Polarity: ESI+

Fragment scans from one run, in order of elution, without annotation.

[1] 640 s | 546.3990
{89.0595, 100}
{133.0856, 76}
{121.0645, 41}
{291.2308, 39}
{165.0907, 26}
{85.1010, 24}
{403.2326, 22}
{247.2052, 22}
{529.3719, 21}
{177.1118, 20}
{147.0800, 14}
{209.1169, 12}
{87.0440, 11}
{149.0961, 10}
{335.2564, 9}
{93.0696, 9}
{135.0801, 7}
{107.0853, 5}
{163.1114, 5}
{315.1804, 5}
{109.1010, 4}
{121.1009, 4}

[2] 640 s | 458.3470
{315.1794, 100}
{89.0596, 80}
{121.0645, 72}
{133.0856, 61}
{165.0907, 52}
{85.1011, 24}
{441.3198, 23}
{209.1166, 22}
{291.2310, 21}
{247.2050, 19}
{147.0801, 11}
{177.1120, 11}
{93.0697, 9}
{271.1533, 5}
{227.1266, 4}
{87.0439, 4}
{119.0855, 3}
{447.3466, 3}
{149.0961, 3}
{91.0541, 3}
{109.1009, 3}
{163.1115, 3}

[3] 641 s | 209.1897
{209.1895, 100}
{95.0853, 40}
{113.0958, 23}
{85.1011, 20}
{111.0802, 18}
{107.0853, 10}
{93.0696, 6}
{121.1009, 6}
{139.1114, 6}
{81.0699, 4}
{109.1010, 4}
{191.1789, 4}
{125.0959, 4}
{97.1010, 3}
{97.0646, 3}
{135.1166, 3}
{83.0492, 3}
{167.1425, 2}
{99.0803, 2}
{153.1270, 2}
{83.0854, 2}
{82.9448, 2}

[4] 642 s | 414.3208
{271.1532, 100}
{121.0645, 65}
{89.0596, 44}
{165.0907, 43}
{133.0856, 24}
{85.1011, 18}
{209.1166, 11}
{397.2934, 10}
{93.0698, 8}
{177.1118, 6}
{291.2306, 6}
{147.0801, 6}
{247.2048, 5}
{183.1014, 4}
{91.0540, 2}
{227.1270, 2}
{149.0959, 2}
{87.0441, 2}
{163.1118, 2}
{95.0489, 2}
{149.0595, 2}
{135.0802, 2}

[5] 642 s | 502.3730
{89.0596, 100}
{133.0856, 70}
{121.0646, 69}
{404.2763, 63}
{359.2058, 46}
{165.0907, 43}
{291.2308, 42}
{485.3468, 30}
{247.2048, 23}
{177.1116, 23}
{85.1011, 22}
{147.0803, 17}
{209.1161, 16}
{93.0697, 15}
{95.0853, 12}
{163.1112, 10}
{145.1009, 10}
{87.0440, 10}
{149.0959, 9}
{135.0802, 9}
{105.0698, 9}
{81.0700, 9}

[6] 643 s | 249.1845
{249.1843, 100}
{193.1216, 28}
{113.0595, 22}
{95.0852, 14}
{107.0852, 13}
{133.1011, 12}
{93.0698, 11}
{109.1012, 11}
{119.0855, 10}
{93.0574, 9}
{109.0645, 9}
{189.1633, 9}
{231.1738, 9}
{121.1009, 8}
{135.1164, 8}
{151.1115, 8}
{81.0698, 7}
{147.1166, 7}
{163.1113, 7}
{105.0696, 6}
{232.0999, 6}
{85.0647, 6}

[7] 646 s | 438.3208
{420.3098, 100}
{438.3209, 54}
{402.2996, 44}
{318.2782, 33}
{343.2626, 32}
{283.2410, 29}
{378.2997, 29}
{161.1323, 27}
{107.0854, 27}
{95.0854, 27}
{121.1009, 26}
{135.1165, 26}
{361.2731, 24}
{81.0700, 23}
{153.1272, 23}
{89.0597, 22}
{199.1478, 20}
{149.0959, 19}
{109.1010, 19}
{93.0697, 18}
{379.2838, 17}
{133.1009, 17}

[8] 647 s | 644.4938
{89.0596, 100}
{133.0857, 56}
{85.1011, 18}
{177.1119, 17}
{117.0908, 9}
{257.2472, 8}
{87.0440, 8}
{627.4677, 5}
{301.2729, 5}
{97.1009, 4}
{131.0699, 3}
{111.1165, 3}
{221.1373, 3}
{83.0855, 3}
{213.2209, 2}
{107.0700, 2}
{99.1168, 2}
{130.0861, 2}
{81.0699, 2}
{95.0853, 2}
{459.2797, 2}
{447.3487, 2}

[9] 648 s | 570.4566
{89.0596, 100}
{133.0857, 68}
{227.2003, 53}
{85.1012, 32}
{177.1120, 25}
{553.4306, 13}
{371.2265, 9}
{87.0440, 7}
{76.0394, 6}
{117.0907, 6}
{83.0856, 5}
{99.1167, 5}
{447.3464, 5}
{95.0855, 5}
{221.1381, 5}
{315.2888, 5}
{570.4555, 4}
{111.1167, 4}
{312.2529, 4}
{97.1010, 4}
{81.0699, 4}
{109.1011, 4}

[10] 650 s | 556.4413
{89.0596, 100}
{133.0856, 59}
{177.1118, 21}
{85.1011, 19}
{539.4146, 11}
{257.2470, 9}
{117.0907, 8}
{371.2266, 6}
{87.0440, 6}
{131.0699, 5}
{301.2724, 5}
{97.1010, 4}
{111.1165, 4}
{221.1378, 3}
{283.1753, 3}
{213.2209, 3}
{169.1948, 3}
{99.1166, 3}
{83.0857, 2}
{447.3472, 2}
{107.0703, 2}
{161.1174, 2}

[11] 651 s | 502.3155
{133.1009, 100}
{149.0959, 31}
{81.0699, 20}
{95.0854, 17}
{171.1012, 16}
{109.1010, 14}
{189.1118, 14}
{91.0540, 14}
{111.0802, 12}
{97.1011, 11}
{107.0852, 11}
{83.0854, 11}
{137.0958, 11}
{153.0909, 10}
{93.0696, 10}
{112.1121, 9}
{85.0650, 9}
{105.0698, 8}
{123.1167, 8}
{127.0752, 8}
{154.1225, 6}
{95.0490, 6}

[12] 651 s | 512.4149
{89.0595, 100}
{133.0856, 60}
{177.1117, 18}
{85.1011, 17}
{495.3882, 15}
{327.2004, 11}
{257.2467, 8}
{117.0906, 6}
{301.2725, 6}
{87.0440, 4}
{111.1166, 4}
{97.1010, 4}
{221.1380, 3}
{283.1739, 3}
{99.1168, 3}
{105.0696, 3}
{239.1487, 2}
{447.3442, 2}
{213.2209, 2}
{81.0698, 2}
{83.0854, 2}
{95.0853, 2}

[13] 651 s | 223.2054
{223.2053, 100}
{125.0958, 16}
{153.1272, 8}
{109.1011, 5}
{107.0855, 4}
{95.0854, 4}
{111.0802, 4}
{121.1007, 4}
{97.0645, 3}
{85.1012, 3}
{93.0698, 3}
{83.0856, 3}
{81.0699, 3}
{167.1429, 3}
{139.1116, 3}
{135.1165, 2}
{209.0110, 2}
{205.1948, 2}
{207.0314, 2}
{113.0957, 2}
{181.1582, 2}
{149.1321, 2}

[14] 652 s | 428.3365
{347.2574, 100}
{319.2988, 60}
{379.2835, 50}
{336.3253, 41}
{95.0854, 40}
{81.0698, 38}
{109.1010, 29}
{97.1011, 28}
{121.1009, 25}
{301.2877, 23}
{83.0855, 23}
{123.1165, 17}
{107.0853, 17}
{135.1165, 17}
{93.0697, 13}
{111.1166, 13}
{147.1167, 12}
{149.1325, 12}
{271.1529, 12}
{165.0908, 11}
{133.1007, 11}
{177.1267, 11}

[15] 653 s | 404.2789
{404.2787, 100}
{386.2682, 31}
{151.1114, 24}
{95.0490, 16}
{262.1794, 14}
{81.0699, 7}
{368.2576, 7}
{161.1322, 6}
{95.0853, 6}
{133.1009, 5}
{107.0853, 5}
{123.1165, 5}
{99.0803, 5}
{292.2261, 4}
{109.1009, 4}
{127.0751, 4}
{257.1898, 4}
{185.1321, 4}
{203.1427, 4}
{93.0697, 4}
{126.0909, 4}
{310.2360, 3}

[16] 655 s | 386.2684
{368.2578, 100}
{138.1274, 46}
{208.1692, 42}
{196.1691, 22}
{386.2666, 13}
{350.2472, 13}
{112.1118, 12}
{161.0958, 11}
{145.1010, 8}
{180.1377, 7}
{147.1166, 7}
{133.1009, 6}
{119.0853, 6}
{105.0696, 6}
{173.0956, 6}
{236.2005, 5}
{225.1270, 5}
{126.1275, 5}
{178.1587, 4}
{190.1582, 3}
{180.1017, 3}
{190.1220, 3}

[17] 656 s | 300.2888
{300.2887, 100}
{283.2622, 98}
{282.2782, 27}
{95.0853, 22}
{85.1011, 17}
{109.1010, 12}
{81.0699, 12}
{83.0855, 10}
{97.1010, 6}
{123.1165, 6}
{89.0595, 5}
{239.2371, 3}
{133.0856, 3}
{283.1776, 3}
{137.1317, 2}
{151.1471, 2}
{111.1157, 1}
{177.1113, 1}
{247.2409, 1}

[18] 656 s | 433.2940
{143.0701, 100}
{95.0854, 39}
{109.1009, 37}
{107.0853, 36}
{81.0698, 32}
{83.0489, 29}
{93.0696, 28}
{121.1009, 27}
{133.1012, 25}
{135.1168, 25}
{119.0855, 25}
{145.1009, 24}
{105.0697, 23}
{147.1166, 22}
{123.1167, 18}
{159.1167, 18}
{109.0647, 16}
{125.0593, 16}
{175.1478, 16}
{97.0648, 16}
{161.1323, 15}
{135.0804, 15}

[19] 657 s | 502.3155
{112.1119, 100}
{154.1223, 56}
{198.1120, 33}
{180.1015, 27}
{502.3134, 23}
{416.3150, 20}
{398.3047, 18}
{138.0910, 18}
{440.3150, 13}
{458.3253, 13}
{93.0697, 9}
{164.1431, 9}
{380.2941, 7}
{484.3044, 6}
{95.0853, 3}
{81.0699, 3}
{107.0852, 3}
{422.3050, 3}
{290.2102, 3}
{91.0541, 3}
{466.2960, 3}
{133.1008, 3}

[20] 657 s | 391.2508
{148.9900, 100}
{167.0005, 81}
{130.9794, 11}
{88.9690, 6}

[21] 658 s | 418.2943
{418.2943, 100}
{400.2837, 98}
{95.0489, 26}
{151.1113, 25}
{262.1793, 24}
{107.0852, 23}
{95.0854, 21}
{382.2742, 21}
{93.0696, 21}
{109.1010, 20}
{81.0698, 19}
{175.1480, 19}
{121.1007, 18}
{119.0851, 18}
{133.1011, 15}
{163.1119, 14}
{135.1162, 14}
{145.1010, 14}
{123.1164, 13}
{105.0695, 13}
{109.0646, 12}
{147.1165, 12}

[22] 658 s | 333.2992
{89.0596, 100}
{151.0963, 48}
{85.1011, 31}
{133.0857, 19}
{109.1010, 9}
{95.0855, 8}
{107.0853, 5}
{133.1004, 5}
{81.0699, 5}
{119.0854, 5}
{121.1011, 5}
{107.0700, 4}
{93.0697, 4}
{253.1214, 4}
{147.1164, 4}
{97.1011, 4}
{105.0696, 4}
{135.1166, 4}
{123.1166, 3}
{159.1169, 3}
{135.0802, 3}
{137.0958, 3}

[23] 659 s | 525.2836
{217.1220, 100}
{175.0750, 26}
{147.0801, 23}
{161.0594, 20}
{189.1269, 13}
{199.1113, 11}
{159.0802, 4}
{133.0645, 3}
{173.0957, 3}
{121.0646, 2}
{175.1095, 2}
{107.0854, 1}

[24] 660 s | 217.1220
{217.1222, 100}
{175.0749, 40}
{147.0800, 35}
{161.0594, 25}
{189.1269, 18}
{199.1110, 12}
{159.0798, 5}
{80.9480, 3}
{133.0647, 3}
{121.0646, 2}
{161.0957, 2}
{105.0695, 2}
{175.1098, 1}
{162.0671, 1}
{133.1006, 1}
{119.0855, 1}
{159.1162, 1}
{173.0958, 1}
{121.1004, 1}
{90.9764, 1}
{147.1163, 1}
{171.1167, 1}

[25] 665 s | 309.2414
{95.0853, 100}
{277.2156, 91}
{109.1010, 88}
{81.0699, 77}
{291.2659, 68}
{93.0698, 67}
{121.1009, 65}
{107.0852, 58}
{105.0696, 53}
{135.1163, 53}
{119.0853, 50}
{83.0855, 49}
{123.1164, 49}
{133.1010, 47}
{217.1946, 46}
{149.1322, 38}
{249.2211, 38}
{147.1167, 38}
{137.1320, 33}
{85.0647, 30}
{97.1009, 29}
{259.2041, 27}

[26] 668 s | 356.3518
{338.3410, 100}
{321.3146, 42}
{97.1010, 39}
{83.0855, 35}
{95.0855, 30}
{81.0699, 26}
{303.3038, 26}
{91.0570, 25}
{286.0087, 20}
{135.1167, 19}
{111.1165, 18}
{109.1012, 18}
{121.1007, 15}
{149.1322, 13}
{85.1010, 13}
{123.1168, 12}
{107.0854, 11}
{93.0696, 11}
{321.2773, 11}
{125.0962, 11}
{114.0911, 11}
{97.0646, 10}

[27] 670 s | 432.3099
{414.2994, 100}
{432.3101, 75}
{396.2890, 17}
{109.1010, 16}
{121.1009, 11}
{147.0801, 11}
{179.1426, 10}
{95.0853, 9}
{98.0962, 9}
{133.1010, 8}
{95.0489, 8}
{151.1114, 8}
{149.1320, 8}
{192.1379, 7}
{107.0852, 7}
{149.0964, 6}
{147.1164, 6}
{135.1166, 6}
{119.0857, 6}
{320.2576, 6}
{81.0699, 6}
{159.1171, 6}

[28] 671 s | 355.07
{91.0573, 100}
{285.0088, 91}
{355.0692, 79}
{268.9792, 18}
{303.0186, 17}
{114.0732, 16}
{119.0856, 5}
{95.0853, 4}
{103.0752, 4}
{81.0697, 3}
{175.1477, 3}
{320.3018, 3}
{93.0699, 3}
{109.1010, 3}
{129.9610, 3}
{97.1012, 3}
{309.3451, 2}
{107.0852, 2}
{121.1011, 2}
{133.0997, 2}
{83.0853, 2}
{136.9234, 2}

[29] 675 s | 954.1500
{91.0572, 100}
{167.0550, 62}
{742.9767, 30}
{654.8990, 24}
{299.0601, 23}
{418.9911, 20}
{239.0948, 17}
{149.0448, 17}
{114.0731, 13}
{460.9488, 11}
{344.9751, 11}
{534.9650, 10}
{668.9554, 7}
{359.0284, 6}
{608.9860, 6}
{285.0086, 6}
{225.0429, 5}
{283.0288, 5}
{190.0714, 4}
{478.9635, 4}
{221.0840, 4}
{447.3423, 4}

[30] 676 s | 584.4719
{89.0596, 100}
{133.0856, 56}
{177.1117, 20}
{85.1011, 17}
{567.4454, 10}
{473.3438, 7}
{285.2776, 7}
{117.0907, 6}
{371.2262, 6}
{97.1010, 5}
{87.0440, 4}
{329.3037, 4}
{83.0855, 4}
{111.1167, 4}
{221.1373, 3}
{584.4714, 2}
{107.0701, 2}
{327.2012, 2}
{99.1166, 2}
{130.0859, 2}
{447.3478, 2}
{283.1736, 2}

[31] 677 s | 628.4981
{89.0596, 100}
{133.0856, 64}
{177.1120, 22}
{85.1010, 16}
{285.2774, 8}
{611.4746, 8}
{97.1010, 7}
{355.0725, 5}
{117.0909, 4}
{221.1360, 4}
{329.3027, 4}
{87.0441, 4}
{415.2525, 3}
{81.0698, 3}
{111.1162, 3}
{135.1168, 3}
{285.0078, 3}
{105.0699, 3}
{107.0853, 3}
{109.1007, 3}
{119.0848, 3}
{83.0856, 2}

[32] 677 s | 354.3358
{103.0751, 100}
{97.1011, 38}
{83.0855, 36}
{81.0699, 27}
{111.1168, 20}
{95.0856, 19}
{319.2986, 17}
{109.1011, 17}
{354.3392, 15}
{121.1007, 12}
{175.1478, 10}
{87.0440, 6}
{135.1163, 6}
{123.1165, 6}
{107.0853, 6}
{133.1007, 5}
{336.3257, 4}
{191.1789, 4}
{161.1318, 4}
{125.1323, 4}
{301.2875, 4}
{91.0540, 4}

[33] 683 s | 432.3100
{414.2994, 100}
{432.3098, 64}
{396.2889, 24}
{109.1010, 21}
{151.1115, 14}
{147.0801, 14}
{121.1010, 13}
{149.1322, 12}
{98.0963, 12}
{133.1009, 10}
{179.1428, 10}
{192.1378, 10}
{95.0489, 10}
{119.0853, 10}
{107.0853, 9}
{95.0853, 9}
{93.0697, 9}
{149.0959, 8}
{135.1165, 8}
{163.1115, 8}
{223.1688, 8}
{159.1164, 7}

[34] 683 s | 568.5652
{550.5546, 100}
{340.3568, 37}
{89.0596, 33}
{228.2318, 29}
{322.3458, 26}
{133.0857, 21}
{283.1739, 15}
{87.0439, 13}
{95.0854, 12}
{81.0699, 10}
{532.5397, 7}
{76.0394, 7}
{109.1012, 7}
{358.3670, 6}
{131.0704, 6}
{177.1119, 6}
{568.5627, 6}
{97.1011, 5}
{83.0855, 5}
{282.2775, 4}
{310.3465, 4}
{326.2674, 4}

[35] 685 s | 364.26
{149.0232, 100}
{150.0265, 65}
{89.0596, 10}
{151.0966, 8}
{99.1168, 4}
{133.0856, 3}
{100.1201, 2}
{167.0336, 1}
{85.1013, 1}
{95.0855, 1}

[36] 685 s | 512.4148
{89.0596, 100}
{133.0857, 54}
{177.1118, 16}
{85.1012, 16}
{495.3881, 14}
{327.2006, 8}
{257.2471, 7}
{117.0907, 6}
{97.1013, 4}
{87.0439, 4}
{301.2727, 4}
{111.1167, 3}
{221.1372, 3}
{213.2213, 2}
{239.1491, 2}
{83.0855, 2}
{99.1168, 2}
{447.3472, 2}
{130.0863, 2}
{107.0702, 2}
{512.4138, 2}
{131.0699, 2}

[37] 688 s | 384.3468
{338.3410, 100}
{321.3143, 29}
{97.1011, 26}
{83.0855, 24}
{95.0854, 20}
{303.3036, 17}
{81.0699, 17}
{111.1166, 16}
{109.1010, 13}
{135.1168, 12}
{121.1009, 9}
{149.1324, 9}
{107.0855, 8}
{114.0913, 8}
{111.0804, 8}
{128.1068, 7}
{125.0962, 7}
{123.1164, 7}
{85.1011, 7}
{163.1478, 6}
{97.0647, 6}
{93.0698, 5}

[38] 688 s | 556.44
{89.0596, 100}
{133.0857, 54}
{177.1120, 18}
{85.1011, 16}
{117.0907, 7}
{539.4178, 7}
{371.2253, 6}
{257.2476, 6}
{301.2723, 5}
{87.0441, 4}
{97.1011, 4}
{99.1167, 3}
{213.2205, 3}
{221.1376, 3}
{447.3455, 2}
{81.0698, 2}
{130.0859, 2}
{111.1164, 2}
{107.0700, 1}
{194.1089, 1}
{283.1730, 1}
{169.1941, 1}

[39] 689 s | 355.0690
{91.0572, 100}
{285.0089, 89}
{355.0695, 76}
{268.9778, 21}
{303.0192, 18}
{114.0733, 15}
{266.9981, 4}
{93.0367, 4}
{75.0263, 2}
{268.9500, 1}

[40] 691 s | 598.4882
{89.0596, 100}
{133.0857, 59}
{177.1119, 20}
{85.1012, 17}
{581.4610, 10}
{97.1011, 7}
{518.3742, 7}
{299.2934, 7}
{117.0908, 6}
{371.2268, 6}
{87.0441, 5}
{111.1167, 4}
{83.0855, 4}
{343.3207, 4}
{598.4855, 3}
{221.1381, 3}
{131.0703, 2}
{255.2677, 2}
{283.1752, 2}
{125.1324, 2}
{327.2007, 2}
{130.0861, 2}

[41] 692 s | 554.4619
{89.0596, 100}
{133.0857, 56}
{177.1119, 18}
{85.1012, 18}
{537.4350, 11}
{327.2008, 10}
{97.1011, 7}
{299.2933, 5}
{117.0910, 5}
{83.0855, 5}
{343.3200, 4}
{87.0439, 4}
{111.1168, 3}
{221.1374, 3}
{239.1486, 3}
{107.0703, 2}
{283.1742, 2}
{130.0861, 2}
{447.3473, 2}
{99.1168, 2}
{125.1325, 2}
{211.2419, 1}

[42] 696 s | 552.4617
{76.0394, 100}
{312.2522, 81}
{237.2209, 29}
{121.1010, 23}
{135.1166, 18}
{83.0855, 17}
{330.2634, 15}
{97.1011, 15}
{81.0699, 15}
{219.2106, 15}
{95.0854, 12}
{239.1486, 11}
{109.1011, 9}
{149.1324, 9}
{123.1166, 8}
{89.0596, 8}
{107.0853, 8}
{93.0699, 7}
{133.0857, 7}
{97.0647, 6}
{111.1167, 5}
{266.2478, 5}

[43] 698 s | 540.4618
{76.0394, 100}
{298.2369, 94}
{316.2475, 33}
{109.1010, 22}
{135.1166, 21}
{121.1010, 18}
{95.0854, 18}
{149.1324, 18}
{83.0855, 16}
{223.2054, 15}
{81.0699, 15}
{205.1950, 15}
{97.1011, 13}
{123.1165, 12}
{326.2686, 11}
{270.2425, 10}
{252.2319, 9}
{107.0853, 8}
{312.2524, 7}
{111.1167, 7}
{93.0696, 6}
{97.0647, 4}

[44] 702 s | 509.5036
{282.2784, 100}
{254.2473, 96}
{253.2632, 29}
{281.2943, 28}
{271.2738, 21}
{299.3050, 19}
{509.5041, 12}
{310.3097, 8}
{226.2159, 7}
{275.0246, 5}
{229.0037, 4}
{198.9935, 3}
{309.3256, 3}
{194.1087, 2}
{491.4925, 1}

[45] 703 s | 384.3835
{366.3730, 100}
{349.3464, 41}
{97.1010, 35}
{83.0856, 33}
{95.0855, 27}
{109.1009, 24}
{81.0699, 24}
{338.3407, 23}
{331.3353, 23}
{135.1165, 22}
{111.1166, 18}
{121.1011, 16}
{149.1322, 15}
{107.0854, 13}
{92.0523, 13}
{100.0756, 11}
{123.1164, 11}
{97.0646, 10}
{85.1011, 10}
{163.1482, 9}
{114.0911, 9}
{125.1322, 9}

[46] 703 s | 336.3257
{95.0854, 100}
{81.0699, 88}
{319.2989, 86}
{109.1010, 59}
{97.1011, 52}
{83.0855, 50}
{301.2880, 39}
{336.3263, 35}
{121.1009, 35}
{123.1166, 33}
{135.1165, 29}
{133.1012, 26}
{147.1165, 22}
{161.1327, 21}
{93.0697, 20}
{111.1167, 20}
{107.0854, 19}
{119.0855, 17}
{149.1327, 16}
{105.0698, 14}
{114.0913, 14}
{137.1323, 14}

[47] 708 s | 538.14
{299.0607, 100}
{223.0635, 76}
{225.0424, 42}
{282.2765, 24}
{283.2825, 22}
{264.2686, 17}
{281.0505, 10}
{167.0553, 5}
{227.0222, 5}
{89.0597, 5}
{299.3053, 5}
{415.0355, 3}
{399.1042, 3}
{472.9593, 3}
{91.0574, 3}
{438.6780, 3}
{283.0301, 3}

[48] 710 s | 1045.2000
{91.0572, 100}
{167.0551, 82}
{239.0945, 46}
{149.0448, 27}
{299.0618, 26}
{225.0427, 19}
{344.9764, 16}
{240.0956, 12}
{418.9965, 12}
{168.0571, 11}
{114.0735, 10}
{300.0631, 9}
{595.9399, 8}
{461.9518, 8}
{743.9773, 7}
{285.0092, 4}
{419.9955, 4}
{221.0847, 4}
{359.0292, 4}
{226.0439, 4}
{817.9976, 4}
{594.9377, 4}

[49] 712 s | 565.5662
{310.3093, 100}
{282.2784, 99}
{309.3253, 30}
{281.2943, 28}
{299.3048, 20}
{327.3363, 18}
{565.5660, 13}
{95.0852, 1}
{547.5565, 1}

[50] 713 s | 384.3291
{384.3288, 100}
{95.0855, 24}
{319.2991, 22}
{81.0699, 20}
{109.1010, 14}
{83.0855, 12}
{338.3395, 10}
{97.1011, 10}
{336.3255, 9}
{301.2888, 9}
{123.1167, 8}
{321.3146, 7}
{135.1167, 6}
{92.0523, 6}
{107.0852, 5}
{137.1327, 3}
{111.1166, 3}
{367.3026, 3}
{100.0753, 3}
{133.1011, 3}
{121.1011, 3}
{114.0913, 3}

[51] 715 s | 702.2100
{91.0571, 100}
{355.0690, 89}
{299.0603, 75}
{285.0085, 75}
{359.0275, 64}
{223.0631, 49}
{225.0423, 44}
{167.0549, 33}
{429.0873, 24}
{371.1001, 23}
{149.0444, 15}
{268.9773, 15}
{114.0730, 12}
{281.0498, 11}
{297.0812, 9}
{227.0215, 8}
{341.0166, 7}
{373.0793, 7}
{303.0188, 7}
{283.0293, 7}
{342.9962, 6}
{324.9849, 5}

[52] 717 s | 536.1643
{299.0607, 100}
{167.0552, 30}
{344.9759, 16}
{149.0446, 14}
{91.0572, 13}
{415.0359, 11}
{281.0501, 11}
{359.0279, 9}
{239.0945, 8}
{283.0295, 7}
{225.0426, 5}
{223.0633, 4}
{503.1066, 4}
{221.0841, 3}
{114.0731, 2}
{322.0766, 2}
{190.0710, 1}
{266.9980, 1}
{342.9962, 1}

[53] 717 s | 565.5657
{310.3093, 100}
{282.2784, 98}
{281.2943, 31}
{309.3254, 30}
{299.3047, 21}
{327.3362, 19}
{565.5657, 13}
{547.5540, 1}

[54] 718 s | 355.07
{91.0572, 100}
{285.0090, 85}
{355.0688, 61}
{114.0733, 22}
{303.0206, 19}
{268.9762, 15}
{103.0753, 8}
{104.0782, 6}
{284.9776, 6}
{327.6818, 5}
{95.0857, 4}
{337.9107, 4}
{315.2903, 4}

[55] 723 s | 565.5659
{310.3094, 100}
{282.2784, 100}
{309.3254, 31}
{281.2943, 31}
{327.3361, 22}
{299.3047, 22}
{565.5657, 14}
{547.5537, 2}

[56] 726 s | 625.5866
{308.2939, 100}
{589.5657, 40}
{307.3099, 37}
{325.3205, 26}

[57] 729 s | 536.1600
{299.0607, 100}
{167.0553, 26}
{149.0448, 15}
{344.9757, 13}
{91.0575, 11}
{415.0358, 11}
{281.0507, 10}
{359.0280, 10}
{239.0945, 7}
{283.0295, 5}
{503.1061, 4}
{225.0435, 3}
{195.1224, 2}
{223.0626, 2}
{221.0837, 1}
{227.0213, 1}
{93.0696, 1}
{133.0851, 1}
{89.0593, 1}

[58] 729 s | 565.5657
{282.2784, 100}
{310.3094, 98}
{281.2943, 30}
{309.3254, 29}
{299.3047, 21}
{327.3362, 20}
{565.5657, 13}
{547.5535, 1}

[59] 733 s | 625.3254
{180.9621, 100}
{122.9567, 98}
{78.9671, 49}
{136.9723, 22}
{182.9779, 15}
{104.9462, 15}
{198.9726, 12}
{308.2937, 10}
{152.9672, 10}
{239.0950, 10}
{106.9617, 8}
{447.3469, 8}
{225.0430, 8}
{111.1168, 8}
{240.0952, 6}
{108.9954, 5}
{113.1325, 5}
{129.1270, 5}
{167.0554, 5}
{307.3095, 4}
{155.0886, 3}
{193.9944, 3}

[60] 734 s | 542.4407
{76.0394, 100}
{284.2212, 81}
{298.2370, 19}
{209.1897, 17}
{121.1010, 16}
{191.1790, 16}
{302.2314, 16}
{135.1166, 14}
{109.1011, 13}
{95.0854, 10}
{83.0855, 9}
{97.1010, 9}
{81.0700, 9}
{149.1322, 8}
{199.1689, 7}
{93.0698, 6}
{107.0851, 6}
{316.2480, 4}
{97.0646, 4}
{111.1167, 4}
{312.2518, 3}
{123.1163, 3}

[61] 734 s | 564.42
{564.4227, 100}
{355.0698, 20}
{91.0573, 13}
{299.0598, 13}
{223.0634, 13}
{225.0428, 12}
{285.0086, 11}
{306.2044, 9}
{359.0294, 5}
{371.0999, 5}
{373.0804, 4}
{303.0196, 2}
{268.9779, 2}
{283.0300, 1}
{185.1355, 1}
{251.0940, 1}
{204.8380, 1}
{97.0192, 1}
{96.1254, 1}

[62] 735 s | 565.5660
{282.2784, 100}
{310.3094, 99}
{309.3254, 31}
{281.2943, 31}
{299.3048, 21}
{327.3362, 20}
{565.5655, 13}
{547.5566, 2}

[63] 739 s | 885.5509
{547.2332, 100}
{607.2545, 73}
{606.2447, 19}
{885.5477, 17}
{579.2604, 11}
{519.2389, 9}
{546.2183, 9}
{475.2126, 6}
{857.5608, 5}
{473.1979, 3}
{545.2188, 3}
{474.2037, 3}
{534.2195, 3}
{210.1858, 2}
{533.2173, 2}
{445.2049, 1}
{336.7394, 1}
{367.9659, 1}
{606.9700, 1}
{151.1364, 1}
